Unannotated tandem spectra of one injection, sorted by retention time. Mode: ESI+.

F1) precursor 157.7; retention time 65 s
142.8; 100
106.8; 78
133.8; 78
134.7; 54
115.8; 51
124.8; 48
55.4; 42
138.7; 38
116.3; 36
120.7; 32
145.2; 32
60.8; 31
116.3; 31
106.8; 30
129.8; 29
125.8; 28
83.0; 23
157.8; 21

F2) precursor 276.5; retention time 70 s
134.7; 100
191.6; 57
132.7; 52
234.6; 52
238.6; 46
138.8; 43
180.7; 43
136.9; 42
201.3; 42
270.5; 40
230.9; 39
244.5; 38
198.6; 38
216.6; 38
197.6; 37
230.6; 37
235.6; 35
235.6; 35

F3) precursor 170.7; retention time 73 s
152.7; 100
116.7; 83
133.8; 43
134.7; 37
134.8; 35
95.7; 31
110.8; 31
136.7; 31
163.7; 31
146.7; 29
122.9; 28
127.8; 27
170.7; 27
63.8; 26
137.3; 24
123.7; 22
158.7; 22

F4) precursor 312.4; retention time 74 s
276.5; 100
294.4; 94
135.8; 62
247.5; 48
252.5; 47
187.8; 45
70.0; 41
258.5; 37
272.4; 37
271.0; 35
148.8; 34
183.8; 34
275.6; 34
109.9; 33
167.6; 33
180.8; 33
258.5; 33
214.6; 32

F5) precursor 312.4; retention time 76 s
276.5; 100
135.8; 99
294.4; 80
218.5; 58
302.9; 45
140.7; 40
186.8; 39
213.6; 38
292.5; 37
196.6; 35
286.5; 35
274.5; 34
312.4; 34
81.2; 33
217.5; 32
278.5; 31
238.5; 30
286.4; 30

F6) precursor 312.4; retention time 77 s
278.5; 100
136.8; 92
258.5; 80
274.5; 70
124.4; 68
210.7; 66
172.7; 56
96.9; 53
175.2; 53
135.8; 51
98.4; 50
106.9; 49
312.4; 49
222.0; 48
258.5; 48
276.5; 48
291.4; 48
268.5; 46

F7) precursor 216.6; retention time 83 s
200.6; 100
116.7; 62
136.8; 56
161.7; 56
193.1; 54
159.3; 52
118.8; 49
120.4; 49
206.6; 47
117.9; 46
143.7; 45
137.5; 44
184.1; 43
158.7; 42
216.6; 41
109.2; 40
179.7; 39
182.7; 38

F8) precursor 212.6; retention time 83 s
133.8; 100
106.8; 55
163.7; 54
134.3; 50
124.8; 49
194.6; 49
120.8; 48
188.7; 48
173.2; 47
170.6; 46
126.8; 45
138.7; 43
128.7; 42
164.7; 42
142.8; 40
181.7; 40
212.6; 40
144.9; 21

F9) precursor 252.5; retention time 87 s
234.6; 100
252.5; 89
198.6; 61
216.6; 46
199.6; 34
178.6; 28
120.9; 26
235.6; 25
218.6; 24
200.7; 24
190.7; 22
212.1; 22
69.2; 21
118.8; 21
120.5; 21
164.7; 21
180.6; 21
199.3; 21

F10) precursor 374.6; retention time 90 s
354.3; 100
180.7; 61
286.4; 49
311.9; 48
157.1; 47
330.8; 45
221.6; 44
254.0; 44
336.7; 44
372.7; 44
336.3; 44
372.3; 44
101.9; 42
153.9; 42
170.8; 42
302.4; 42
329.3; 42
109.9; 41

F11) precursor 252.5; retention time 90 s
234.6; 100
198.6; 72
216.6; 56
169.6; 27
57.9; 25
168.7; 23
199.6; 22
235.6; 22
158.7; 22
165.7; 22
200.6; 22
125.7; 21
176.8; 19
66.6; 19
195.6; 18
252.6; 18
92.9; 18
206.6; 18

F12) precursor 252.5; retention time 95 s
198.6; 100
234.6; 99
216.6; 59
252.5; 42
200.6; 32
161.5; 31
140.9; 31
171.7; 30
248.5; 29
235.6; 28
51.4; 28
117.2; 28
150.5; 27
180.6; 27
237.6; 26
120.8; 26
134.7; 26
135.8; 25

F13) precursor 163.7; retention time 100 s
106.8; 100
143.2; 84
133.8; 62
124.8; 53
116.7; 52
126.8; 42
142.8; 40
97.8; 39
158.7; 39
143.8; 38
116.3; 37
89.8; 36
134.8; 35
127.7; 33
141.8; 32
156.7; 32
123.9; 25
142.8; 20

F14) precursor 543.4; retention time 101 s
258.7; 100
226.7; 73
374.6; 64
64.8; 40
431.8; 37
198.8; 35
375.3; 35
470.1; 35
471.1; 35
134.8; 34
160.8; 34
312.0; 34
373.5; 33
443.1; 33
332.5; 33
392.2; 33
428.2; 31
183.8; 29

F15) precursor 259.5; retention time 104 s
234.6; 100
235.6; 61
182.6; 53
216.6; 50
218.6; 46
134.8; 45
128.9; 44
164.4; 42
194.6; 41
236.6; 40
252.5; 39
182.7; 37
198.7; 36
200.7; 36
184.6; 35
212.6; 35
179.6; 31
221.0; 25

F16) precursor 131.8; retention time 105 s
116.7; 100
116.3; 96
62.9; 61

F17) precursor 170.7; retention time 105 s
116.7; 100
134.7; 86
170.7; 81
152.7; 54
96.8; 41
127.7; 41
97.8; 40
133.8; 37
92.1; 36
96.0; 36
45.7; 33
115.4; 32
154.7; 31
110.3; 31
106.8; 30
113.8; 30
115.8; 28
125.8; 24

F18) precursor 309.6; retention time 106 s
135.8; 100
156.6; 25
100.2; 22
136.8; 22
216.6; 22
225.0; 22
264.2; 21
216.0; 20
195.6; 19
161.7; 19
268.5; 19
198.6; 19
231.6; 18
294.4; 18
137.6; 17
173.8; 17
260.5; 17
182.9; 16

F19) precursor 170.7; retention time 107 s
134.7; 100
116.7; 87
133.8; 61
126.8; 40
100.7; 36
124.8; 36
90.8; 33
109.8; 32
88.8; 31
164.2; 31
106.8; 30
142.7; 29
152.7; 29
163.7; 28
63.2; 28
170.7; 28
97.8; 26
111.1; 26

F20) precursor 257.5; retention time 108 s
216.6; 100
170.7; 47
200.6; 44
204.7; 37
218.6; 35
201.6; 34
216.6; 30
176.7; 29
209.6; 29
234.6; 29
219.6; 28
233.0; 28
236.6; 28
252.5; 28
124.8; 26
198.6; 25
57.5; 25
209.9; 15

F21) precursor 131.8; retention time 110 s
116.7; 100
116.8; 76
120.7; 68
97.9; 49
115.2; 22
98.0; 16

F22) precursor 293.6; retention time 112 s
135.8; 100
188.1; 51
252.0; 45
85.6; 42
243.5; 42
244.5; 37
136.8; 36
186.6; 35
222.6; 35
243.1; 35
200.8; 35
218.5; 34
237.8; 32
158.7; 31
118.8; 31
277.5; 31
216.6; 30
168.7; 28

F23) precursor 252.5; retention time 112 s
234.6; 100
198.6; 94
216.6; 77
208.6; 40
77.5; 34
181.6; 34
218.6; 31
145.7; 29
158.7; 29
135.8; 27
144.4; 27
235.5; 27
141.1; 26
200.6; 26
149.8; 24
212.9; 24
198.5; 23
199.6; 22

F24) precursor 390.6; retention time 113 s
148.8; 100
208.7; 38
319.4; 35
254.5; 30
52.1; 29
66.7; 29
234.6; 29
354.3; 29
230.4; 27
225.8; 25
321.4; 25
328.6; 25
336.3; 21
234.9; 16
331.7; 10
354.8; 8
115.7; 5

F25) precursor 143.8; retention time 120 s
115.8; 100
88.8; 59
118.1; 55
133.8; 52
106.8; 51
98.3; 50
84.8; 46
116.9; 45
114.9; 43
134.7; 37
86.6; 12
113.8; 6

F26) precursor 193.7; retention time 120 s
134.7; 100
122.6; 47
186.6; 43
97.8; 42
139.7; 40
170.7; 39
155.7; 38
152.7; 36
140.7; 34
173.8; 34
49.0; 33
152.7; 29
136.8; 28
120.7; 22
164.2; 14
171.0; 10
115.6; 6

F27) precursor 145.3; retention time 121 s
133.8; 100
142.8; 90
115.8; 65
92.9; 58
116.7; 55
97.8; 53
107.3; 53
46.4; 48
106.8; 48
134.8; 47
143.8; 47
97.8; 45
134.7; 43
103.8; 40
142.8; 22
124.8; 21
108.1; 18
103.8; 17

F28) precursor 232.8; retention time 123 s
168.7; 100
213.6; 66
141.7; 59
185.1; 59
117.5; 58
198.6; 58
175.2; 56
130.8; 53
200.6; 50
86.5; 49
139.9; 49
125.8; 48
134.8; 48
176.7; 48
164.7; 47
133.8; 46
170.6; 46
212.7; 46

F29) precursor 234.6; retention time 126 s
234.6; 100
161.7; 52
216.6; 41
200.6; 33
87.0; 32
203.6; 30
209.6; 30
86.5; 26
195.6; 26
140.7; 26
52.1; 24
199.6; 24
223.6; 23
160.7; 23
204.6; 23
150.7; 22
106.8; 22
226.0; 6

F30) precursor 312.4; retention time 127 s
294.4; 100
276.5; 68
277.5; 34
239.6; 31
256.5; 31
263.5; 27
134.7; 26
231.5; 26
258.5; 26
259.5; 26
237.5; 25
298.6; 23
206.6; 22
224.5; 22
208.7; 21
56.5; 21
119.9; 20
130.0; 18

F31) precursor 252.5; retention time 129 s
234.6; 100
198.6; 76
236.6; 33
201.4; 29
191.1; 27
252.5; 27
166.5; 26
93.0; 26
235.6; 26
120.8; 25
156.7; 24
125.2; 23
105.6; 23
106.8; 22
185.6; 22
190.8; 22
174.7; 21
165.7; 21

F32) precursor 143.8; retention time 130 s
133.8; 100
97.8; 45
114.8; 42
134.7; 42
116.9; 35
136.7; 30
120.7; 29

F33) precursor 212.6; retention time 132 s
124.8; 100
97.8; 93
133.8; 93
172.7; 72
115.8; 62
107.3; 59
134.7; 55
184.7; 55
128.2; 53
142.8; 52
193.7; 52
107.8; 51
155.7; 51
122.8; 48
162.6; 48
136.7; 47
191.1; 44
53.1; 37

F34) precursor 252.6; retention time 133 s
234.6; 100
198.6; 78
252.5; 68
216.6; 47
216.6; 43
90.1; 36
162.7; 34
163.7; 34
198.6; 33
214.9; 33
144.8; 32
218.6; 30
106.8; 29
182.6; 29
212.6; 29
115.6; 28
136.7; 28
86.4; 28

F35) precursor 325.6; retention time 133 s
134.8; 100
151.8; 57
274.4; 40
314.4; 38
294.4; 34
256.5; 30
263.5; 29
212.3; 27
272.5; 27
307.4; 27
134.1; 26
236.4; 24
110.3; 24
265.4; 24
216.6; 23
134.7; 22
240.5; 22
118.4; 22

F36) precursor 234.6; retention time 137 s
133.8; 100
234.6; 90
168.7; 86
162.7; 54
167.8; 51
182.7; 49
154.7; 46
210.2; 45
189.2; 43
198.6; 40
199.6; 40
200.6; 40
212.6; 40
154.7; 36
132.7; 35
191.1; 35
180.6; 34
133.7; 33

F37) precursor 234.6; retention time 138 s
234.6; 100
216.6; 91
198.6; 86
168.7; 65
178.6; 46
116.7; 42
142.8; 41
133.8; 39
156.7; 39
168.7; 39
75.1; 36
104.8; 35
136.7; 35
174.8; 35
171.2; 35
189.0; 35
100.8; 33
203.6; 33

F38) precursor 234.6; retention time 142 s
234.6; 100
198.6; 53
204.6; 37
216.6; 35
61.5; 31
120.8; 31
208.6; 29
156.7; 29
218.6; 28
204.7; 27
200.6; 27
164.8; 26
174.7; 26
218.6; 25
102.8; 24
197.0; 23
206.7; 23

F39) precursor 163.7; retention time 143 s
133.8; 100
106.8; 70
135.9; 55
101.8; 51
124.8; 49
109.8; 48
97.8; 47
156.7; 46
98.8; 46
93.9; 44
128.7; 43
142.8; 43
115.8; 41
152.8; 38
45.0; 36
96.0; 35
147.9; 33
100.8; 31

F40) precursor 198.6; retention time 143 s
138.7; 100
174.7; 96
176.7; 65
156.7; 62
192.7; 44
113.8; 43
139.7; 40
140.7; 39
131.9; 38
136.1; 38
152.7; 38
117.8; 35
120.8; 35
122.7; 34
156.7; 34
158.7; 33
106.8; 29
108.9; 28

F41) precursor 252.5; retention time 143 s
234.6; 100
216.6; 47
194.6; 26
198.6; 23
188.6; 18
198.6; 17
217.6; 17
215.6; 16
252.5; 16
200.6; 15
46.8; 14
178.6; 14
236.6; 14
104.9; 14
218.6; 14
231.6; 13
156.7; 13
184.0; 13

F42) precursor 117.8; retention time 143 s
69.5; 100
53.9; 12

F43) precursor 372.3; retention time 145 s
354.3; 100
343.3; 30
356.3; 28
372.3; 27
336.3; 27
344.1; 27
370.6; 27
290.5; 26
226.8; 25
250.0; 24
247.6; 23
310.6; 23
320.4; 23
290.4; 22
346.5; 21
346.3; 17
150.8; 16
330.4; 14

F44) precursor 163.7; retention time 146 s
133.8; 100
142.8; 82
134.7; 54
97.8; 36
115.8; 36
124.8; 35
106.8; 34
163.7; 33
111.3; 30
120.9; 30
143.3; 29
137.1; 27
152.7; 27
126.7; 24
130.0; 24
154.7; 23
146.7; 20
136.3; 12

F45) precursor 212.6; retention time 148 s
115.8; 100
142.8; 99
184.7; 71
138.7; 66
58.6; 58
158.7; 57
88.8; 54
98.8; 54
152.7; 54
163.7; 53
168.7; 53
133.8; 52
143.2; 52
104.8; 52
125.4; 50
174.7; 50
160.8; 33
165.2; 16

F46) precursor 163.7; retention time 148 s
133.8; 100
116.7; 58
141.5; 56
124.8; 55
115.8; 53
156.6; 53
106.8; 52
135.7; 49
102.9; 48
142.8; 48
55.0; 47
102.9; 47
143.8; 47
118.8; 44
121.7; 43
125.8; 41
153.7; 41
97.8; 40

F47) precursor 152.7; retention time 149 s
134.7; 100
116.7; 84
135.7; 47
97.8; 36
152.7; 36
112.8; 20

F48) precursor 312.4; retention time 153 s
276.5; 100
294.4; 98
258.5; 70
138.0; 56
128.8; 55
233.1; 51
277.5; 49
60.8; 45
254.5; 45
204.1; 44
213.6; 42
224.6; 42
233.5; 42
272.5; 41
228.8; 40
261.7; 40
273.4; 37
278.5; 37

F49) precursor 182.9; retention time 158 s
133.8; 100
124.8; 76
142.8; 60
88.8; 59
116.8; 57
134.7; 53
106.8; 51
134.8; 51
97.8; 49
118.7; 48
116.7; 46
101.8; 45
163.7; 43
174.7; 41
138.7; 40
145.7; 39

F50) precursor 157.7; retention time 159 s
133.8; 100
124.8; 76
142.8; 73
134.7; 70
116.7; 40
99.8; 28
123.6; 27
138.7; 27
120.7; 26
88.8; 26
143.7; 25
107.3; 25
134.3; 24
106.8; 23
102.8; 22
89.0; 17
61.0; 2

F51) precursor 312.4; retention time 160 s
260.5; 100
276.5; 96
294.4; 84
277.5; 73
210.8; 60
135.8; 56
204.6; 55
245.5; 53
258.5; 53
243.5; 51
259.5; 49
110.8; 48
234.6; 48
246.5; 48
167.8; 46
204.2; 46
129.3; 43
298.6; 43

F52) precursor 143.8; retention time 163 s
132.4; 100
138.7; 100
140.7; 100
134.7; 93
89.1; 36
113.1; 14

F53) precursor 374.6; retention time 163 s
172.9; 100
354.3; 59
158.8; 50
175.8; 50
174.6; 49
269.5; 48
65.5; 45
299.4; 43
194.8; 42
190.8; 41
209.8; 41
284.5; 41
297.4; 41
270.5; 38
286.4; 38
355.3; 38
186.1; 37
137.8; 36

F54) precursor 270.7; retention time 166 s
234.6; 100
243.5; 58
214.6; 57
139.9; 53
109.9; 51
190.3; 49
194.6; 45
241.0; 42
138.8; 42
209.6; 41
261.7; 41
122.9; 40
128.9; 40
170.7; 40
230.6; 39
110.9; 38
120.8; 38
213.8; 38

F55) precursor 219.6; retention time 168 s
134.7; 100
196.6; 45
116.7; 44
122.7; 42
175.7; 35
169.6; 32
112.9; 31
152.7; 27
186.6; 26
190.6; 26
46.4; 22
122.9; 21
126.3; 19
121.0; 15

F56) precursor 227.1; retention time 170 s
184.7; 100
156.7; 84
186.2; 66
101.8; 57
56.3; 56
174.7; 56
146.7; 55
166.8; 52
156.3; 51
143.7; 50
190.1; 50
210.6; 49
117.7; 48
132.7; 48
148.7; 46
149.3; 46
153.4; 44
121.5; 43

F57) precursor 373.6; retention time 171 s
354.3; 100
198.7; 61
245.7; 57
162.8; 55
272.5; 52
290.9; 51
199.6; 50
243.7; 50
82.7; 49
171.7; 48
251.2; 48
320.4; 48
124.9; 47
151.8; 47
222.7; 46
322.5; 46
109.9; 45
225.8; 44

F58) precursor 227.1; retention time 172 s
184.7; 100
109.9; 53
156.7; 40
166.7; 40
141.9; 35
172.8; 31
148.8; 31
183.3; 31
192.6; 29
172.1; 29
201.6; 29
192.7; 28
138.7; 27
102.3; 26
111.9; 26
174.8; 26
177.7; 25
185.7; 25

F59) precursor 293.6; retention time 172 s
135.8; 100
225.5; 45
206.6; 43
234.2; 43
58.9; 42
84.4; 40
154.8; 40
243.5; 40
220.7; 39
110.7; 38
223.1; 38
101.9; 36
126.9; 36
156.9; 36
203.7; 36
180.7; 35
180.8; 35
239.5; 35

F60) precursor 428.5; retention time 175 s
228.8; 100
128.9; 40
261.6; 34
223.7; 33
371.3; 33
247.2; 31
215.7; 31
234.7; 31
301.6; 31
65.8; 30
236.6; 30
274.2; 30
130.8; 29
197.8; 28
244.7; 28
317.9; 28
244.8; 27
381.4; 26

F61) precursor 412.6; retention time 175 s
154.8; 100
297.6; 78
109.9; 61
243.7; 60
196.8; 56
286.2; 56
198.7; 53
256.5; 53
350.4; 52
128.9; 51
314.3; 50
183.5; 48
111.9; 47
228.8; 47
230.5; 47
239.7; 47
213.7; 46
234.8; 46

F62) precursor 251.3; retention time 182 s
234.6; 100
128.9; 62
198.6; 55
125.2; 47
134.7; 43
126.2; 42
210.6; 42
135.9; 41
119.9; 40
174.7; 40
216.6; 39
174.8; 39
184.8; 38
197.3; 38
230.6; 38
115.9; 37
165.6; 37
239.8; 37

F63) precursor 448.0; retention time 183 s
216.7; 100
399.6; 71
369.5; 70
378.7; 70
426.5; 69
328.1; 68
375.0; 65
353.6; 64
361.2; 64
135.8; 63
373.2; 63
382.1; 63
171.9; 60
343.6; 60
375.1; 60
117.9; 59
186.8; 59
188.3; 59

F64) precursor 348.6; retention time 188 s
348.6; 100
131.9; 63
97.9; 43
192.8; 43
69.9; 41
185.8; 41
50.9; 39
216.3; 39
264.2; 39
255.6; 38
300.7; 38
186.8; 35
223.3; 35
268.2; 34
275.4; 34
314.7; 34
128.9; 34
119.9; 32

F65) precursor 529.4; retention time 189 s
228.8; 100
230.7; 31
299.7; 25
231.7; 23
202.8; 18
168.8; 12
101.9; 10
146.8; 10
365.5; 10
375.5; 10
59.9; 9
210.8; 9
78.4; 8
133.7; 8
202.7; 8
403.4; 8
449.0; 8
71.6; 8

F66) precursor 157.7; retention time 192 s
133.8; 100
142.8; 58
115.8; 57
88.8; 52
98.8; 52
108.8; 50
134.7; 50
138.7; 50
148.7; 44
97.8; 42
135.8; 42
116.7; 35
73.8; 33
120.7; 24
150.9; 21
106.8; 12

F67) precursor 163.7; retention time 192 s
133.8; 100
124.8; 57
116.8; 55
121.8; 52
162.2; 49
107.3; 48
88.8; 46
98.8; 39
109.8; 38
94.9; 37
147.8; 34
142.8; 32
143.8; 9

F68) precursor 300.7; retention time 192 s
128.9; 100
109.9; 84
220.7; 68
235.0; 61
185.8; 59
118.9; 56
266.5; 56
273.7; 56
193.6; 54
270.0; 54
165.7; 52
242.0; 52
73.7; 51
249.0; 51
150.8; 49
194.8; 48
254.5; 48
212.6; 47

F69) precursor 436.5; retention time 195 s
436.5; 100
222.8; 44
326.3; 34
294.1; 33
267.2; 32
234.2; 31
364.3; 30
382.3; 30
274.2; 28
284.6; 27
338.4; 27
367.6; 27
426.5; 26
351.1; 26
119.9; 25
154.8; 25
182.9; 25
203.8; 25

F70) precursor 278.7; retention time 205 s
203.7; 100
248.5; 51
213.7; 50
122.9; 47
112.8; 41
118.7; 41
162.7; 41
187.7; 41
173.7; 40
199.1; 39
117.8; 39
237.5; 38
241.6; 37
173.2; 36
116.7; 35
137.7; 35
158.8; 35
159.8; 35

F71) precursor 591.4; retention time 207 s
170.9; 100
486.1; 88
501.2; 87
404.0; 83
233.7; 81
478.2; 78
118.9; 77
91.8; 74
212.8; 74
409.6; 71
524.7; 71
405.5; 70
434.1; 70
144.5; 68
259.7; 68
419.7; 68
459.5; 68
327.7; 65

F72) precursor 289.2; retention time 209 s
234.7; 100
206.8; 97
228.2; 95
170.8; 92
153.4; 88
156.8; 88
134.7; 87
246.5; 85
140.0; 83
285.2; 83
146.7; 82
197.8; 82
228.1; 80
212.6; 78
81.1; 77
196.8; 77
214.8; 75
282.2; 75

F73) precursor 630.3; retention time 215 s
212.8; 100
626.3; 85
386.6; 79
204.8; 75
271.8; 75
318.6; 71
330.3; 70
338.1; 70
336.2; 67
244.7; 65
570.4; 64
215.8; 60
264.7; 60
111.9; 59
196.8; 58
212.9; 58
337.7; 57
586.3; 57

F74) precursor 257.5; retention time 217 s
158.7; 100
218.6; 72
234.6; 61
204.7; 60
48.1; 57
201.6; 57
194.6; 53
140.7; 51
68.7; 48
216.6; 48
169.7; 47
198.6; 46
236.6; 46
168.9; 45
150.7; 44
172.6; 44
200.6; 44
47.9; 36

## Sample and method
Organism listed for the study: Bryozoans and Tunicates
Instrument: maXis
Preparation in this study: Extracted with ethyl acetate and methanol; UPLC-MS/MS on a Bruker maXis qTOF.
Study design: Benthic interaction samples (mostly bryozoans and tunicates) were collected from ARMS plates in Moorea.
Extract: ethyl acetate and methanol
Method: UPLC-MS/MS qTOF maXis
Setting: ARMS plates, Moorea, Pacific Ocean
Data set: Moorea Interactions 2014 UPLC-MS/MS qTOF Maxis
Tags: Test complete submission
